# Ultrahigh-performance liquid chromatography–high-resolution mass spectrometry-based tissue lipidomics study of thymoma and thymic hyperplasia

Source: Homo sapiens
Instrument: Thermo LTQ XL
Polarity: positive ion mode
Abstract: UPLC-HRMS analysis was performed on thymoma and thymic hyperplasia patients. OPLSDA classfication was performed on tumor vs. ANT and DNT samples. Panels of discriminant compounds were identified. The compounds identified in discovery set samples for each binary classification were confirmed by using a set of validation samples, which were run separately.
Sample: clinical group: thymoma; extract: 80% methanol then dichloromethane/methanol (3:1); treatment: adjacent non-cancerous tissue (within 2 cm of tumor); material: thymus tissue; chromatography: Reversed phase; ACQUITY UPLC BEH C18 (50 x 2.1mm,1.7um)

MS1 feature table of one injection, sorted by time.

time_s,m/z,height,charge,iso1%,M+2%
41,716.508,8.4e3,-,-,-
41,147.113,8.0e3,-,-,-
41,283.019,7.5e3,-,-,-
41,205.075,5.3e3,-,-,-
41,600.424,5.2e3,-,-,-
42,301.178,1.7e4,-,-,-
42,294.207,1.5e4,-,-,-
42,697.452,1.5e4,2,87,-
42,414.226,1.1e4,-,-,-
42,785.516,1.1e4,-,-,-
42,807.515,1.0e4,-,-,-
42,653.425,9.8e3,-,-,-
42,686.461,9.3e3,-,-,-
42,478.234,9.2e3,-,-,-
43,450.203,2.3e4,-,-,-
43,609.399,9.3e3,-,-,-
43,200.237,8.6e3,-,-,-
43,294.243,6.7e3,-,-,-
43,830.544,4.8e3,-,-,-
43,631.411,1.1e4,2,54,-
43,269.248,8.6e3,-,-,-
44,314.342,2.9e4,-,-,-
44,397.200,1.8e4,-,-,-
44,620.435,1.6e4,-,-,-
44,328.357,1.6e4,-,-,-
44,376.320,1.1e4,-,-,-
44,442.257,1.1e4,1,34,-
44,664.460,1.0e4,-,-,-
44,294.264,9.5e3,-,-,-
44,942.634,6.4e3,-,-,-
44,516.388,4.9e3,-,-,-
44,240.269,4.4e3,-,-,-
44,678.212,4.2e3,-,-,-
45,576.409,3.4e4,1,30,-
45,258.280,2.7e4,-,-,-
45,301.141,2.3e4,-,-,-
45,506.252,1.7e4,1,27,-
45,360.978,1.6e4,-,-,-
45,317.115,1.5e4,-,-,-
45,564.295,1.4e4,-,-,-
45,302.314,1.3e4,-,-,-
45,392.315,1.2e4,-,-,-
45,286.275,1.2e4,-,-,-
45,390.336,9.8e3,-,-,-
45,134.063,9.1e3,-,-,-
45,628.454,7.3e3,-,-,-
45,898.609,6.5e3,-,-,-
45,384.368,4.8e3,-,-,-
45,664.158,4.4e3,-,-,-
45,334.214,4.4e3,-,-,-
45,366.300,4.0e3,-,-,-
46,389.111,3.8e4,-,-,-
46,810.554,3.0e4,1,40,-
46,205.086,2.4e4,-,-,-
46,272.295,1.8e4,-,-,-
46,854.581,1.7e4,1,56,-
46,406.138,1.7e4,-,-,-
46,302.311,1.6e4,-,-,-
46,259.191,1.4e4,-,-,-
46,267.173,1.2e4,-,-,-
46,398.362,9.1e3,-,-,-
46,421.234,8.3e3,-,-,-
46,480.333,7.3e3,-,-,-
46,383.279,7.2e3,-,-,-
46,390.110,7.1e3,-,-,-
46,245.175,7.0e3,-,-,-
46,318.240,6.4e3,-,-,-
46,592.325,6.0e3,-,-,-
46,465.259,5.8e3,-,-,-
46,314.269,5.3e3,-,-,-
46,458.319,4.8e3,-,-,-
46,919.604,3.4e3,-,-,-
47,232.206,2.6e4,-,-,-
47,354.337,2.3e4,-,-,-
47,368.425,2.2e4,1,23,-
47,472.362,2.1e4,1,29,-
47,405.260,1.1e4,-,-,-
47,854.596,8.0e3,-,-,-
47,204.175,6.4e3,-,-,-
47,966.405,6.1e3,-,-,-
47,449.286,5.6e3,-,-,-
47,312.253,5.5e3,-,-,-
47,831.549,5.5e3,-,-,-
47,526.290,5.2e3,-,-,-
47,265.144,5.0e3,-,-,-
47,278.233,4.1e3,-,-,-
47,141.113,3.8e3,-,-,-
47,544.338,3.6e3,-,-,-
48,562.318,2.0e4,1,38,-
48,520.338,1.5e4,-,-,-
48,534.284,1.0e4,-,-,-
48,227.164,8.5e3,-,-,-
48,370.331,7.9e3,-,-,-
48,172.115,7.6e3,-,-,-
48,520.267,7.0e3,-,-,-
48,361.235,6.8e3,-,-,-
48,368.316,6.1e3,-,-,-
48,377.209,6.0e3,-,-,-
48,391.108,4.7e3,-,-,-
48,530.367,4.1e3,-,-,-
